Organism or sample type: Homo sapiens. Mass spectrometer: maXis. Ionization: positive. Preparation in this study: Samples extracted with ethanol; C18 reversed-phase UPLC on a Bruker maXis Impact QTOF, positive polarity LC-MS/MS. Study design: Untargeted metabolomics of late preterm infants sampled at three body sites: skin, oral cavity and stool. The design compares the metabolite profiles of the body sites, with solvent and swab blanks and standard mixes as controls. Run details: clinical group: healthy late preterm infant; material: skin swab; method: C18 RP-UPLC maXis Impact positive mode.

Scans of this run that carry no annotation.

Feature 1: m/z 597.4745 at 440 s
{"moz": [133.089,595.398,89.062,177.118,381.106,85.104,233.083,221.146,415.268,134.091,117.094,595.276,127.151,479.178,183.218,163.079,371.238,553.447],
 "intensity": [100,41,39,38,20,14,14,12,11,10,8,8,7,7,7,6,6,6]}

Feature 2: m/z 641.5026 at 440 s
{"moz": [133.089,177.117,89.062,639.416,638.892,638.398,221.141,178.120,117.093,183.211,641.494,85.104,141.168,415.272,327.211,337.112,639.903,149.064],
 "intensity": [100,57,35,33,13,11,9,8,8,7,7,7,6,6,6,6,6,6]}

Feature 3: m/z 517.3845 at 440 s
{"moz": [517.387,514.330,515.363,133.089,89.063,514.828,144.081,449.180,177.112,333.195,289.175,146.095,183.214,85.103],
 "intensity": [100,3,3,2,2,2,1,1,1,1,1,1,1,1]}

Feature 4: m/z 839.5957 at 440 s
{"moz": [839.596,837.581,133.089,836.648],
 "intensity": [100,1,1,1]}

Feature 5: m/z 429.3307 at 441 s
{"moz": [429.331,207.058,89.062,277.103,274.187,251.088,249.123,406.274,133.088,177.119,427.323,427.276,196.094,337.180,278.099,80.056,321.132,102.070],
 "intensity": [100,2,1,1,1,1,1,1,1,1,1,1,1,1,1,1,1,1]}

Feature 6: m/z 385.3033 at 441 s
{"moz": [385.304,277.104,251.087,207.060,362.244,233.074,321.135,183.086,362.742,163.034,303.122,293.161,252.094,271.136,133.090,227.108,345.245,365.159],
 "intensity": [100,4,4,4,3,2,2,1,1,1,1,1,1,1,1,1,1,1]}

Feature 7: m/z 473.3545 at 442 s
{"moz": [473.358,133.090,277.101,117.094,471.343,89.064,450.300,470.298,177.117,207.059],
 "intensity": [100,3,2,2,1,1,1,1,1,1]}

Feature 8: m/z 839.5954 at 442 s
{"moz": [839.595,837.580,133.089,836.643],
 "intensity": [100,1,1,1]}

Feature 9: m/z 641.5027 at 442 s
{"moz": [133.089,325.207,337.114,177.116,89.064,85.105,639.418,638.399,183.213,221.143,338.119,326.211,459.288,113.135,315.299,641.504,371.237,638.892],
 "intensity": [100,65,52,50,42,23,17,16,13,11,10,9,9,8,8,7,7,7]}

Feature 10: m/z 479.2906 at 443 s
{"moz": [219.011,137.003,191.015,201.000,237.022,349.150,293.085,275.076,220.014,193.067,477.332,133.088,147.024],
 "intensity": [100,44,18,11,10,9,9,8,7,5,5,4,4]}

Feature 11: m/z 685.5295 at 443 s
{"moz": [133.089,177.117,89.063,183.217,683.438,117.095,85.104,127.151,99.122,113.134,134.093,682.474,315.294,385.190,682.427,619.456,271.267,111.119],
 "intensity": [100,51,47,11,10,10,9,9,8,8,8,7,7,7,6,6,6,6]}

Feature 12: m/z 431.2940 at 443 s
{"moz": [429.331,428.283,428.787,431.294,89.062,277.104],
 "intensity": [100,22,20,10,6,4]}

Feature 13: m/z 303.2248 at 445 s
{"moz": [89.026,145.090,71.017,99.011],
 "intensity": [100,27,19,5]}

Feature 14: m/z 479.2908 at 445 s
{"moz": [219.011,137.003,191.015,201.000,477.331,220.014,237.022,293.087,89.063,275.075,133.089,349.150,193.068,476.321,147.023,283.184],
 "intensity": [100,51,18,12,12,11,9,9,8,8,8,7,6,6,5,4]}

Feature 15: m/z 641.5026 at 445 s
{"moz": [325.207,337.115,133.090,326.210,338.117,89.063,177.117],
 "intensity": [100,70,20,14,12,9,8]}

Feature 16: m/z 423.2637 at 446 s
{"moz": [180.994,152.999,162.983,199.005,134.988,237.059,181.998],
 "intensity": [100,43,31,15,11,5,4]}

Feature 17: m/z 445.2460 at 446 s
{"moz": [443.348,445.246,389.182,315.106,179.072,259.042,333.117],
 "intensity": [100,27,12,9,7,7,5]}

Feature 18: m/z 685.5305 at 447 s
{"moz": [445.245,133.090,446.250,89.063,472.314,177.118,472.812,183.216,389.184,134.093,113.137,315.300,619.459,117.095],
 "intensity": [100,57,25,25,20,19,13,12,7,5,4,4,4,4]}

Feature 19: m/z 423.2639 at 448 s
{"moz": [180.995,152.999,162.983,199.006,134.988,181.998,237.059],
 "intensity": [100,48,35,14,13,5,4]}

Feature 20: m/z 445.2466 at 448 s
{"moz": [443.348,445.246,389.182,315.106,179.073,259.042,333.117],
 "intensity": [100,30,14,10,8,8,6]}

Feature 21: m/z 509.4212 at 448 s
{"moz": [296.200,133.089,89.063,296.702,177.116,441.168,85.104,507.325,397.179,341.115,283.182,369.182,385.108,297.204,257.051,367.096,423.165,327.209],
 "intensity": [100,81,66,35,29,23,21,12,9,9,8,8,8,7,7,7,7,6]}

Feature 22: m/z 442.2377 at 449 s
{"moz": [389.181,315.106,179.072,259.042,333.117,343.174,371.169,180.995,287.110,177.034,390.188,345.189,277.053,217.978,316.109,230.160,159.022,231.046],
 "intensity": [100,68,59,57,42,17,16,16,16,13,9,9,8,6,6,5,5,5]}

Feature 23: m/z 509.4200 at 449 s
{"moz": [133.090,296.202,89.063,177.116,296.705,367.095,441.166,507.338,85.105,385.104,71.088,397.174,327.214,274.187,90.067,341.117,507.222,369.185],
 "intensity": [100,75,75,36,31,26,18,16,16,14,11,9,7,7,7,6,6,6]}

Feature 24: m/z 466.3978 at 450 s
{"moz": [180.994,89.062,133.089,199.006,152.998,162.982,252.172,177.117,161.072,237.060,85.104,311.131,283.185,107.071,134.091,293.122,289.169],
 "intensity": [100,37,33,15,13,12,11,11,9,8,7,7,6,5,5,4,4]}

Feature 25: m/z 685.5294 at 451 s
{"moz": [133.089,445.245,177.117,89.063,183.215,446.248,389.182,113.135,271.271,117.093,503.314,221.140,227.242,127.152,682.422,619.446,683.469,265.171],
 "intensity": [100,95,45,45,19,19,14,12,11,10,8,8,8,8,7,7,6,6]}

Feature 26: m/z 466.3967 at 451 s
{"moz": [180.994,133.089,89.063,199.005,162.983,252.171,177.116,237.058,153.001,85.105,239.155,181.998,183.219,283.182,134.093,296.197,255.069,367.200],
 "intensity": [100,49,46,16,14,12,11,11,9,9,6,5,5,5,5,4,4,4]}

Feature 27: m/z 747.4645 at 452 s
{"moz": [445.246,446.248,389.181,447.253],
 "intensity": [100,23,6,5]}

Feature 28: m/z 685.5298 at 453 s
{"moz": [445.245,446.250,133.089,89.063,389.179,177.116,636.425,447.251,315.104,682.469],
 "intensity": [100,20,19,12,9,7,6,5,4,4]}

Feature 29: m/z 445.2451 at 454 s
{"moz": [443.347,445.245,389.181,315.105,179.072,259.041],
 "intensity": [100,18,8,6,5,5]}

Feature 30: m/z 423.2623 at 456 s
{"moz": [180.994,152.998,162.983,199.005,134.987,89.063,181.997,133.089],
 "intensity": [100,54,34,14,13,5,5,4]}

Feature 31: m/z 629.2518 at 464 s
{"moz": [629.252,409.136,261.115,507.212,410.136,133.087,262.120,287.098,508.217,325.208,189.019,149.064,261.072,626.679,337.110,163.078,627.435,243.105],
 "intensity": [100,26,24,14,6,4,3,3,3,3,2,2,2,2,2,2,1,1]}

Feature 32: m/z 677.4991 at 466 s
{"moz": [677.499,365.145,337.113,366.150,338.117],
 "intensity": [100,38,20,7,4]}

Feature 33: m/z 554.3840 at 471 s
{"moz": [554.385,551.382,551.880,149.064,133.090,281.175],
 "intensity": [100,4,3,2,2,1]}

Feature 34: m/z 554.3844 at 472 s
{"moz": [554.385,551.380,551.887,175.135,232.137,551.324,551.649,552.367],
 "intensity": [100,4,3,2,2,1,1,1]}

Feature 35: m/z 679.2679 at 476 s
{"moz": [365.144,677.494,337.113,366.148,338.114],
 "intensity": [100,48,43,23,10]}

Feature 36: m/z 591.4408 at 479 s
{"moz": [411.371,412.375,589.442,413.379,429.382],
 "intensity": [100,34,33,6,5]}

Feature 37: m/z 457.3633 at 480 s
{"moz": [457.360,455.363,421.357,439.367,422.359,437.352,215.146,121.103,175.153,149.060,109.104,107.089,193.163,187.151,233.196,245.232],
 "intensity": [100,36,15,7,6,5,3,2,2,2,2,2,2,2,2,2]}

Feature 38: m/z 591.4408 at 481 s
{"moz": [589.442,411.372,412.376],
 "intensity": [100,23,8]}

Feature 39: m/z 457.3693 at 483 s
{"moz": [455.363,421.355,439.368,437.350,422.361,215.146,197.014,109.099,133.105,135.120,149.062,440.374,403.343,105.035,111.083],
 "intensity": [100,46,27,15,13,9,9,8,8,7,7,6,6,6,5]}

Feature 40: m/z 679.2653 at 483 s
{"moz": [365.145,677.497,337.111,366.148,338.115],
 "intensity": [100,55,49,20,6]}

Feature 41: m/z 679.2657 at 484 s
{"moz": [365.145,677.495,337.112,366.148,338.116],
 "intensity": [100,45,43,25,9]}

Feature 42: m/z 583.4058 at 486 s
{"moz": [583.405,558.026,580.397,581.387,133.090,117.093,557.987,476.000,363.135,456.000,563.383,580.684],
 "intensity": [100,4,3,2,2,2,1,1,1,1,1,1]}

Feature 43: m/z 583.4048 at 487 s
{"moz": [583.405,558.029,580.398,580.899,581.396,581.305,331.219,447.301,267.164],
 "intensity": [100,4,2,2,1,1,1,1,1]}

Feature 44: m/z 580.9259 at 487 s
{"moz": [579.369,389.259,175.137,117.092,447.308],
 "intensity": [100,73,68,62,53]}

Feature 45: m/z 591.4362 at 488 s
{"moz": [589.441,411.371,412.374,591.443],
 "intensity": [100,31,8,7]}

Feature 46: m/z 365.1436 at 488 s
{"moz": [365.144,243.100],
 "intensity": [100,5]}

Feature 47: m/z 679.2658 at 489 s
{"moz": [365.143,337.111,366.147,338.115,677.490],
 "intensity": [100,51,20,11,6]}

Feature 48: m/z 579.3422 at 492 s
{"moz": [263.000,180.993,235.004,244.989,319.065,219.010,199.004,264.004,162.982,449.205,216.993,237.057,152.997,375.128,393.140,291.068],
 "intensity": [100,44,32,18,13,9,9,9,8,8,7,7,6,5,5,4]}

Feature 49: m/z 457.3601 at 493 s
{"moz": [457.360,199.027,127.042,153.020,217.040,171.030,181.016,341.291],
 "intensity": [100,27,11,8,6,3,2,2]}

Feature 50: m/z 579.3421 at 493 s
{"moz": [263.000,180.993,235.005,244.989,319.065,219.009,264.004,216.994,199.003,162.982,237.056,152.997,449.204,393.139,375.127,291.068],
 "intensity": [100,50,37,22,14,10,9,9,9,9,8,8,7,5,5,4]}

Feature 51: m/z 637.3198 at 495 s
{"moz": [581.256,637.319,393.094,582.258,525.192,337.031,526.195,147.120,583.262,394.099,469.128],
 "intensity": [100,45,38,37,35,25,9,7,6,5,5]}

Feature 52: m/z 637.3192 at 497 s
{"moz": [581.255,393.094,637.319,582.259,525.191,337.030,526.194,394.099,147.119,469.127,583.261,239.051],
 "intensity": [100,43,40,36,35,30,11,8,7,7,6,4]}

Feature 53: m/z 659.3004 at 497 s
{"moz": [659.301,657.474,601.320,583.263,391.172,581.268],
 "intensity": [100,10,4,2,2,2]}

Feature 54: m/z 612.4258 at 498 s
{"moz": [612.426,609.409,315.103,117.091,269.137],
 "intensity": [100,4,3,2,2]}

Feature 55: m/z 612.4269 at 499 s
{"moz": [612.427,315.098,609.410,259.034,269.133,609.917,609.363,561.259,179.074,543.249,337.110,447.301,610.417,610.364,180.991],
 "intensity": [100,3,3,2,2,2,2,1,1,1,1,1,1,1,1]}

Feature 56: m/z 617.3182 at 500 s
{"moz": [617.319,540.017,477.998,315.101,558.027,269.141,476.002,393.977,455.996,415.981,561.254,413.987,613.930,389.176,259.041,543.246,179.070,331.961],
 "intensity": [100,83,28,25,24,22,17,14,14,13,12,12,10,9,8,8,7,7]}

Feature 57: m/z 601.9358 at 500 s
{"moz": [315.103,545.260,259.037,527.248,179.071,499.255,471.184,528.254,546.261,316.106,443.192,501.269,500.256,117.092,175.134,447.302,177.031,445.202],
 "intensity": [100,53,39,35,33,28,25,14,13,12,11,11,10,10,7,7,6,6]}

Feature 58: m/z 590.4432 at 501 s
{"moz": [587.424,588.428,117.092,180.992,379.220,397.231,108.086,209.062,157.125,115.077,175.133,87.048,265.115,233.178,233.096,295.158,533.264,99.077],
 "intensity": [100,38,31,23,22,19,13,13,12,11,10,8,8,8,8,7,7,7]}

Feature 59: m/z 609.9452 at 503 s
{"moz": [233.179,607.419,447.309,117.092,505.347,283.268,180.988,371.246,175.137,608.393,337.107,606.402],
 "intensity": [100,99,96,85,81,79,73,70,68,60,58,58]}

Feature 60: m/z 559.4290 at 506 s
{"moz": [559.429,337.113,417.260],
 "intensity": [100,3,2]}

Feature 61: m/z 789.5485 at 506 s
{"moz": [789.549,551.337,787.490,786.581,184.073,337.108],
 "intensity": [100,6,3,3,3,3]}

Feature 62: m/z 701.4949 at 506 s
{"moz": [701.494,310.289,699.461,365.143,337.117],
 "intensity": [100,1,1,1,1]}

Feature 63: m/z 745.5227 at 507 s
{"moz": [745.522,743.479],
 "intensity": [100,2]}

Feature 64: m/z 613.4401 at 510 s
{"moz": [613.440,611.416,611.918,317.182],
 "intensity": [100,39,22,2]}

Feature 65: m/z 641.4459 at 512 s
{"moz": [641.448,325.206,337.112,639.392,639.432,117.094,638.438,313.203,338.110,175.134,326.210,325.133],
 "intensity": [100,6,5,2,2,2,2,1,1,1,1,1]}

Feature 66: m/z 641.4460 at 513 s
{"moz": [641.446,325.201,337.107,117.091,639.392,563.388,175.134,638.437,621.427],
 "intensity": [100,5,3,1,1,1,1,1,1]}

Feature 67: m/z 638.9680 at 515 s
{"moz": [337.108,325.202,309.287,117.092,447.300,637.371,233.174,563.387,326.203,505.340,636.415,389.260,621.431,310.289],
 "intensity": [100,93,71,65,53,46,39,38,35,33,30,29,22,20]}

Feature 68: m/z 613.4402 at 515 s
{"moz": [613.440,611.417,611.918,610.415,610.342,317.177,611.332],
 "intensity": [100,23,6,5,3,2,2]}

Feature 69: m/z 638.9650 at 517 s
{"moz": [337.111,325.202,447.298,117.094,175.135,326.207,331.222,637.438,186.127,313.201,338.111,637.370,133.092,636.470,635.433],
 "intensity": [100,95,47,39,34,32,26,26,24,23,23,21,19,19,19]}

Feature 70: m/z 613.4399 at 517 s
{"moz": [613.439,611.405,611.923,610.406,317.174,610.894,610.339,611.344,611.885,427.351],
 "intensity": [100,25,15,10,9,8,8,6,6,5]}

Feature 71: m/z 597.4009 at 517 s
{"moz": [597.400,595.364,574.407],
 "intensity": [100,6,4]}

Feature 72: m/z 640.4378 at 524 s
{"moz": [640.439,325.204,337.110,637.402,115.079,326.208],
 "intensity": [100,18,14,5,3,2]}

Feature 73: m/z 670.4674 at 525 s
{"moz": [670.467,667.410,667.524,365.146,325.199,175.134,668.524,505.345,668.406,117.093,563.385,337.115,389.252,447.293],
 "intensity": [100,2,2,2,1,1,1,1,1,1,1,1,1,1]}

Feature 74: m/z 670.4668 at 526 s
{"moz": [670.467,389.258,117.092,175.136,667.411,365.138,563.383,621.427,325.208,447.291,667.518,668.520,505.336,255.159],
 "intensity": [100,1,1,1,1,1,1,1,1,1,1,1,1,1]}
